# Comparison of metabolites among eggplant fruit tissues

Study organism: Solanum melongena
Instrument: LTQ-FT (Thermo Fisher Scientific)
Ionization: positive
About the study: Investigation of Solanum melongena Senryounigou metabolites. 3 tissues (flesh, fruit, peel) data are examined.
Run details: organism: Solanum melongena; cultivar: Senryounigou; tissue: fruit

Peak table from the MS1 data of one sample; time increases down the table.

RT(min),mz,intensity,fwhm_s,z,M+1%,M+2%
4.16,235.187,4.4e2,65,-,-,-
4.16,811.874,3.4e2,65,-,-,-
4.16,249.202,2.4e2,31,-,-,-
4.21,405.447,4.5e2,13,-,-,-
4.21,1146.848,4.2e2,75,-,-,-
4.21,1124.708,3.7e2,50,-,-,-
4.21,551.340,3.3e2,38,-,-,-
4.21,377.030,3.2e2,28,-,-,-
4.21,376.059,2.5e2,44,-,-,-
4.26,377.043,7.2e2,34,-,-,-
4.26,608.274,5.6e2,32,-,-,-
4.26,1120.696,5.4e2,22,-,-,-
4.26,550.829,4.8e2,62,-,-,-
4.26,818.412,4.5e2,59,-,-,-
4.26,1101.501,3.1e2,31,-,-,-
4.26,551.874,2.5e2,28,-,-,-
4.32,1360.761,5.5e2,28,-,-,-
4.32,378.051,4.8e2,90,-,-,-
4.32,189.015,4.7e2,53,-,-,-
4.32,610.311,4.5e2,31,-,-,-
4.32,1147.808,4.2e2,19,-,-,-
4.32,469.339,3.5e2,72,-,-,-
4.32,391.268,2.5e2,25,-,-,-
4.37,379.039,1.6e3,98,-,-,-
4.37,236.184,9.5e2,12,-,-,-
4.37,405.197,8.2e2,68,-,-,-
4.37,405.212,2.7e2,53,-,-,-
4.42,117.589,4.1e2,16,-,-,-
4.42,203.094,3.0e2,25,-,-,-
4.42,1140.617,2.6e2,19,-,-,-
4.47,405.448,5.2e2,22,-,-,-
4.47,1132.739,5.2e2,16,-,-,-
4.47,612.208,4.5e2,25,-,-,-
4.47,641.271,4.3e2,34,-,-,-
4.47,1121.757,4.1e2,22,-,-,-
4.47,810.792,3.2e2,28,-,-,-
4.52,469.354,1.4e3,103,-,-,-
4.52,376.005,1.9e2,16,-,-,-
4.58,436.343,8.3e2,12,-,-,-
4.58,405.203,6.6e2,19,-,-,-
4.58,812.420,4.6e2,16,-,-,-
4.58,559.342,4.3e2,35,-,-,-
4.58,1139.696,4.2e2,28,-,-,-
4.58,1103.614,3.0e2,19,-,-,-
4.68,611.288,8.4e2,123,-,-,-
4.77,562.816,1.5e3,13,-,-,-
4.77,562.349,1.4e3,12,-,-,-
4.80,423.954,3.1e3,13,-,-,-
4.80,235.182,2.6e3,59,-,-,-
4.80,562.851,2.3e3,14,-,-,-
4.87,242.000,2.3e3,14,-,-,-
4.87,192.059,2.2e3,17,-,-,-
4.87,192.057,1.9e3,15,-,-,-
4.87,376.049,1.9e3,24,-,-,-
4.94,197.038,1.7e3,21,-,-,-
4.97,192.065,2.3e3,19,-,-,-
4.97,265.006,2.2e3,16,-,-,-
5.04,378.040,2.3e3,15,-,-,-
5.08,1213.784,2.1e3,11,-,-,-
5.17,1101.746,1.2e3,17,-,-,-
5.17,376.023,8.4e2,19,-,-,-
5.17,1101.612,8.3e2,17,1,80,-
5.17,304.639,5.1e2,11,-,-,-
5.22,1118.727,2.2e3,11,-,-,-
5.22,376.029,1.6e3,22,-,-,-
5.22,378.025,1.6e3,19,-,-,-
5.22,810.443,1.3e3,14,2,81,-
5.22,376.044,1.2e3,22,-,-,-
5.22,811.919,1.1e3,11,-,-,-
5.22,1101.783,1.1e3,11,-,-,-
5.22,235.183,1.1e3,21,-,-,-
5.22,810.963,7.2e2,17,-,-,-
5.22,610.258,5.7e2,11,-,-,-
5.27,810.370,1.6e3,19,2,95,-
5.27,235.177,8.4e2,26,-,-,-
5.27,810.347,4.8e2,14,-,-,-
5.45,1139.568,3.4e3,25,-,-,-
5.56,429.241,2.0e3,17,-,-,-
5.56,290.841,2.0e3,13,-,-,-
5.59,168.930,2.4e3,9,-,-,-
5.59,374.814,2.4e3,13,-,-,-
5.59,290.835,1.6e3,11,-,-,-
5.63,710.619,2.8e3,11,-,-,-
5.63,458.778,2.8e3,8,-,-,-
5.63,628.706,1.5e3,11,-,-,-
5.66,1140.565,2.3e3,25,-,-,-
5.70,1140.748,2.8e3,25,-,-,-
5.89,376.030,2.9e3,22,-,-,-
6.17,525.122,2.5e3,8,-,-,-
6.17,1101.614,1.1e3,47,-,-,-
6.17,361.133,1.1e3,24,-,-,-
6.21,162.552,3.1e3,11,-,-,-
6.21,326.127,2.1e3,11,-,-,-
6.25,667.229,3.3e3,11,-,-,-
6.25,326.102,3.3e3,13,-,-,-
6.25,705.185,2.9e3,22,-,-,-
6.25,162.553,2.8e3,11,-,-,-
6.25,162.558,2.7e3,9,-,-,-
6.25,162.558,2.5e3,9,-,-,-
6.25,108.368,1.5e3,13,-,-,-
